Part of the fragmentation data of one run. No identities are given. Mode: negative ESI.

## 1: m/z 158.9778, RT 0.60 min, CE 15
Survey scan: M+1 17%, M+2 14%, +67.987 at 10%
115.994 725
86.994 449
72.002 570
70.999 999
70.996 521

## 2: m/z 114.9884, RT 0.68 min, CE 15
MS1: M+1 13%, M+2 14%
88.186 999

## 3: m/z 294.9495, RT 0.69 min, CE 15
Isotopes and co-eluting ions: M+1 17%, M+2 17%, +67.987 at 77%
293.081 215
278.861 154
236.857 131
183.008 230
180.905 138
178.895 123
176.912 115
171.053 138
168.981 200
168.077 307
166.941 369
166.098 215
165.040 177
162.912 131
154.928 369
151.001 230
143.950 108
98.926 115
96.970 484
96.923 215
94.925 553
93.102 115
92.928 999
78.960 177

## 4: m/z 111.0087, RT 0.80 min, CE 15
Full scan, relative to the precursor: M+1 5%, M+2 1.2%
110.976 999

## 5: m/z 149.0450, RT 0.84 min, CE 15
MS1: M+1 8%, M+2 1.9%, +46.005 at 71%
114.986 999

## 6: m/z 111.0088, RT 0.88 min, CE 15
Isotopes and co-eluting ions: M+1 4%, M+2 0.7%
111.007 636
105.855 681
91.936 684
91.931 861
55.946 999

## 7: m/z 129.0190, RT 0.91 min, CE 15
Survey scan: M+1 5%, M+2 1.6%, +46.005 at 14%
120.556 999

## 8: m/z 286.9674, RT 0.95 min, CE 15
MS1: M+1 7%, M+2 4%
168.022 105
167.020 999
125.020 31
124.016 315
96.961 24
96.021 72

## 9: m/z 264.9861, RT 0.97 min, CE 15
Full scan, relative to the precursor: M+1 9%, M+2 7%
255.949 35
250.817 42
247.975 45
200.982 21
189.996 24
186.879 30
183.076 29
169.028 44
167.017 27
154.058 24
152.916 22
135.913 39
119.038 26
98.959 26
98.955 70
97.856 24
96.960 999
82.029 29
79.958 23
65.926 45

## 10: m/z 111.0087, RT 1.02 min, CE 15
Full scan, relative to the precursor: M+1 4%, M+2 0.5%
111.012 242
111.008 999
61.918 913

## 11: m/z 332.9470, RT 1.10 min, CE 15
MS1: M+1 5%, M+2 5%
228.940 117
222.896 71
219.934 121
216.907 99
216.895 78
214.016 999
214.011 238
213.984 71
208.933 65
206.081 168
198.962 109
191.016 112
185.936 96
176.049 71
173.006 65
171.000 90
167.968 140
167.020 96
158.935 106
157.018 90
156.958 77
155.055 71
142.890 96
134.059 137
132.991 68
129.991 118
129.022 78
125.025 68
117.023 75
111.010 379
110.029 124
108.990 177
96.960 513
94.990 96
87.009 547
66.014 155

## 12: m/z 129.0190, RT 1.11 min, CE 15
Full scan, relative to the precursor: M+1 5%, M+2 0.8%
78.730 999

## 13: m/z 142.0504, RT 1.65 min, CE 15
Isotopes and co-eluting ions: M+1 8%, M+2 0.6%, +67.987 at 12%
142.048 799
100.080 999

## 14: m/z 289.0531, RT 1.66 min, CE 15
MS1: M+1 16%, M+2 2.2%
246.858 583
245.006 541
244.861 562
229.001 375
196.218 583
195.056 416
159.081 333
158.080 412
157.075 895
142.966 437
139.991 541
134.036 458
133.051 562
130.085 354
125.024 999
113.036 562
112.042 687
102.905 624
99.926 541
95.973 354
87.010 333
83.051 479

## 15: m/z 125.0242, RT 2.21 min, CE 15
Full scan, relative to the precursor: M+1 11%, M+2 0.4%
125.026 999

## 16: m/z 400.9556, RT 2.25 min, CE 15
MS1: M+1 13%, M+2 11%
359.128 180
355.101 92
322.063 175
321.092 105
321.057 868
304.055 144
235.040 129
227.127 532
225.113 282
225.074 152
217.048 139
209.118 87
207.067 87
203.000 132
201.110 81
193.033 135
189.990 113
188.985 999
182.081 79
175.025 226
163.113 79
161.025 113
159.029 160
138.054 122
137.062 82
132.006 110
123.046 261
113.027 89
113.023 262
110.031 106
109.033 84
109.029 331
85.029 241
79.958 206
72.994 97
71.012 139

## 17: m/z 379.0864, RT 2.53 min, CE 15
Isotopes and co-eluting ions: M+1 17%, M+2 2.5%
379.086 75
303.085 207
285.074 39
270.051 37
226.062 29
207.064 27
205.049 29
179.055 124
178.051 999
137.024 112
135.066 20
134.061 381
77.040 41

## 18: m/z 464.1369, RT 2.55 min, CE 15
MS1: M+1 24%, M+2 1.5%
464.142 111
417.174 86
399.123 79
360.153 124
354.055 73
337.141 77
318.863 70
292.154 344
290.108 148
287.162 73
263.102 484
262.007 119
251.012 72
247.101 75
241.117 207
212.000 98
208.096 80
201.916 86
195.100 101
187.041 73
177.018 144
167.033 101
155.106 113
152.071 86
146.064 138
145.062 999
138.015 72
132.046 82
129.020 75
128.035 223
127.051 166
123.044 84
114.030 92
85.027 100
71.014 103
71.011 90

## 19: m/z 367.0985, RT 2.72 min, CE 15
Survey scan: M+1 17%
367.100 72
321.059 56
291.139 76
290.137 999
290.102 50
289.128 41
288.123 98
288.086 335
218.081 65
203.057 54
195.067 79
194.054 66
193.051 698
190.051 50
174.046 47
173.045 725
168.103 378
161.024 377
159.043 68
150.092 66
149.061 89
147.043 42
137.025 48
135.042 65
134.038 180
134.034 139
125.028 44
123.047 48
121.028 149
111.045 58
111.014 60
100.078 44
93.035 237
87.010 41
84.046 118
79.958 84

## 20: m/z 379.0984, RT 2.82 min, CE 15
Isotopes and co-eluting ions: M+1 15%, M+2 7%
345.155 810
344.131 726
339.034 378
337.199 719
311.125 318
307.161 340
301.105 378
254.132 295
246.047 348
245.050 409
243.132 999
242.051 318
216.975 318
205.086 394
203.072 666
203.064 296
192.040 431
190.005 287
188.047 287
178.049 363
174.172 439
165.091 454
165.077 356
165.053 287
164.073 643
161.063 295
160.050 847
152.072 356
150.033 409
137.024 500
113.025 500
109.031 310
107.052 394
99.009 394
95.014 363
75.009 507

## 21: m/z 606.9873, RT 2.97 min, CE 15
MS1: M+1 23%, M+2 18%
398.994 31
398.000 62
396.998 343
189.001 34
188.009 78
187.006 999
107.050 139
79.957 29

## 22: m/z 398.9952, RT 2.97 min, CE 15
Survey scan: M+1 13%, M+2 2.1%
190.008 55
189.012 94
189.002 520
188.009 495
187.006 999
109.056 27
108.053 156
107.050 509
81.954 35
79.958 27

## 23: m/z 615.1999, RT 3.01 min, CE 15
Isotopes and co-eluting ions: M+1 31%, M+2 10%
457.034 26
377.078 77
189.003 32
188.009 88
187.006 999
107.050 124
79.958 32

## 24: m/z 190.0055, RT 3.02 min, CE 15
109.056 92
108.053 267
107.050 999
106.042 30
81.954 28

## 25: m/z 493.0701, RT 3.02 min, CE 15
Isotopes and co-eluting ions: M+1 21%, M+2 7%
493.076 23
319.184 30
188.009 48
187.006 999
108.055 30
107.050 109
79.957 22

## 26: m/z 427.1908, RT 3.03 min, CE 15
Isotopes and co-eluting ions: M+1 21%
427.192 999
411.736 46
385.156 78
381.826 48
375.009 80
369.161 88
351.159 50
348.052 44
347.079 58
308.103 78
307.113 40
287.195 48
255.152 65
255.026 82
230.082 56
229.951 46
217.123 57
217.117 54
216.152 40
215.034 112
203.084 78
202.063 112
202.017 48
187.009 55
173.988 58
173.064 66
166.908 58
163.041 54
147.078 60
140.010 44
129.104 46
114.003 70
113.022 56
107.048 48
86.990 60
75.008 56

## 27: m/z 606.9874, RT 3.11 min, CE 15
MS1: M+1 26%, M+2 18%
398.993 25
397.999 60
396.997 317
189.003 25
188.009 91
187.006 999
107.050 107

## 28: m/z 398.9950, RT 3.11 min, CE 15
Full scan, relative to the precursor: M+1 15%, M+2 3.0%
389.455 28
383.370 26
383.168 36
353.195 30
353.064 25
321.663 45
320.072 34
305.131 25
273.963 26
223.099 68
223.065 28
223.058 31
222.080 28
205.124 35
190.065 23
190.007 78
189.989 27
189.010 246
189.001 452
188.009 870
187.007 999
177.020 47
175.072 25
175.041 38
164.079 43
161.094 25
113.023 36
111.008 29
108.052 58
107.050 576
105.032 36
89.035 27
81.955 53
79.956 24
71.016 26
57.036 26

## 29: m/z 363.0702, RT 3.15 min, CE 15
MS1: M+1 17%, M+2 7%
363.069 808
354.181 193
333.166 263
321.206 329
321.073 167
319.111 180
310.143 162
302.776 197
287.143 153
273.029 136
269.089 145
268.096 215
267.144 242
267.136 919
267.130 999
259.110 215
255.178 167
255.134 280
243.066 149
237.112 162
222.089 478
209.080 579
207.098 206
205.085 241
189.054 167
187.039 241
182.054 162
180.041 381
177.054 140
167.034 171
164.043 131
161.021 140
149.059 294
138.032 659
130.062 140
99.008 263

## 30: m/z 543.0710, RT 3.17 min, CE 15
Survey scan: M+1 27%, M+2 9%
543.071 479
477.125 122
477.098 125
449.100 140
378.131 151
367.084 140
347.071 313
344.145 136
343.050 136
336.128 122
335.160 145
335.150 132
327.172 140
326.079 151
311.051 155
302.073 155
301.069 742
288.094 210
286.065 275
277.113 166
267.130 188
267.063 188
255.132 442
246.966 122
231.101 217
195.051 151
187.075 122
187.006 999
184.096 317
151.003 140
149.061 159
145.061 793
121.034 133
111.007 188
109.040 159
93.035 217

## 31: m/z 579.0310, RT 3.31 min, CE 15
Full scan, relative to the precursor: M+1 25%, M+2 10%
579.032 578
536.850 30
514.155 22
499.078 58
489.153 25
439.158 27
428.671 21
427.196 56
405.003 95
404.008 146
403.004 999
381.020 47
364.081 20
335.065 26
324.054 38
323.050 407
321.036 22
309.033 51
308.028 61
301.069 179
299.129 29
279.063 40
265.009 32
264.034 22
257.020 20
199.093 26
199.037 25
187.007 47
151.001 29
150.038 32
146.962 26

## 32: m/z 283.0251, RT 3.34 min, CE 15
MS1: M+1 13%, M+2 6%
283.026 70
268.321 22
264.832 22
207.098 52
207.063 20
204.074 185
203.070 999
198.069 37
193.085 32
189.053 64
188.046 519
173.023 29
161.059 55
161.054 61
160.052 414
159.044 170
157.066 31
149.905 24
146.038 34

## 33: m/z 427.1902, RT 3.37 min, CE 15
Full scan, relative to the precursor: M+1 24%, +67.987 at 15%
427.189 999
387.692 47
384.140 61
383.100 54
347.172 49
347.071 47
343.907 92
342.047 52
323.903 95
298.081 47
262.084 77
256.114 69
255.157 100
253.916 58
251.126 116
250.079 61
228.102 72
225.040 52
219.057 84
218.122 50
215.775 70
208.183 66
187.003 56
185.118 119
177.129 99
175.024 77
168.045 64
165.125 89
161.110 45
157.014 70
156.038 72
127.967 53
125.011 53
121.032 52
114.988 49
95.015 122

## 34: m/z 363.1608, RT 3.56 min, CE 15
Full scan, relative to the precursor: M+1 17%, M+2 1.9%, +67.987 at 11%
363.162 999
305.125 172
303.141 153
302.863 73
295.975 124
288.123 106
283.149 124
257.037 206
243.134 80
227.051 99
219.110 77
214.123 73
208.143 80
197.108 175
195.055 95
191.071 73
189.017 99
188.014 143
187.132 351
185.119 267
184.094 80
178.930 91
175.019 179
172.906 106
167.036 157
158.977 117
153.092 83
149.062 102
149.027 80
148.041 124
127.076 110
99.007 128
94.014 76
85.031 217
59.016 91
50.078 77

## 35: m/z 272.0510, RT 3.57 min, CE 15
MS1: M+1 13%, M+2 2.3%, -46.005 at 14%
257.041 52
208.865 63
205.067 42
204.065 541
195.065 999
194.119 35
194.051 38
193.057 51
192.869 50
192.075 110
192.041 46
191.071 175
177.056 130
177.049 60
176.049 43
164.010 124
162.027 78
162.018 39
161.026 42
158.060 634
155.062 39
148.934 42
147.047 37
143.068 45
139.043 57
131.071 38
130.066 73
128.052 125
125.098 51
124.018 64
124.013 99
123.010 162
122.025 46
109.066 43
95.017 37
84.054 38

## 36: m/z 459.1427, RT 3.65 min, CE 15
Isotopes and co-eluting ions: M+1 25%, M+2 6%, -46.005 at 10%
459.148 274
415.196 128
415.031 164
399.138 132
367.075 139
343.177 139
335.148 117
333.189 117
326.091 185
285.168 498
285.114 245
285.103 252
284.120 299
284.100 174
283.115 729
263.087 185
240.132 256
239.127 999
237.051 139
228.015 121
223.107 356
214.086 128
209.079 206
199.098 135
197.066 164
195.139 189
194.050 128
193.124 146
189.078 124
188.087 189
177.094 128
174.952 132
165.093 203
146.960 192
146.058 156
95.015 124

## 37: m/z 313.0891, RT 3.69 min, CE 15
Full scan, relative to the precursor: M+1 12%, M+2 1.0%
297.168 61
269.095 47
248.094 51
246.046 59
245.048 976
242.113 52
236.130 218
235.098 97
235.089 61
235.057 82
234.160 72
234.082 58
233.081 160
231.059 45
219.076 58
218.059 100
217.045 49
215.073 84
192.008 108
191.109 58
169.929 54
167.071 51
166.093 222
165.091 999
163.075 272
161.020 52
151.075 65
143.049 54
138.062 124
137.100 100
137.060 632
135.046 65
125.096 86
122.036 164
121.028 94
111.082 80

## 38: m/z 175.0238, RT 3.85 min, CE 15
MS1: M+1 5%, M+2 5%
175.025 608
164.050 326
148.052 478
146.961 999
134.038 434
130.965 326
74.082 521

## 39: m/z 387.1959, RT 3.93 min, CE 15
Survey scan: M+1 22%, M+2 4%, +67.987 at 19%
387.196 999
357.138 26
343.136 29
318.133 32
298.790 53
296.990 80
294.071 42
280.960 27
269.172 40
263.093 38
255.133 21
253.107 74
245.114 22
241.082 24
227.033 33
211.095 52
208.098 22
203.070 29
199.132 39
199.090 28
187.006 26
185.118 25
181.084 36
181.063 23
156.064 22
149.099 27
145.929 22
133.013 28
113.027 45
113.023 28
101.942 46
99.008 28
98.941 24
87.008 22
85.028 46
56.938 44

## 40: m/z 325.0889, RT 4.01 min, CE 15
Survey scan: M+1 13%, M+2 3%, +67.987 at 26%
315.214 36
296.046 30
292.046 31
280.159 34
248.755 28
235.022 36
230.055 35
226.019 40
222.982 36
217.943 49
217.087 33
204.064 63
199.074 27
189.797 28
186.886 44
184.875 26
183.011 31
177.990 46
172.013 67
157.067 26
155.085 71
150.055 27
149.060 321
149.031 26
135.039 66
134.037 999
133.028 56
130.966 46
108.022 32
106.043 28
99.010 51
96.917 33
85.028 108
64.059 32
58.004 31
52.040 47

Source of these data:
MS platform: Waters SYNAPT G2-S
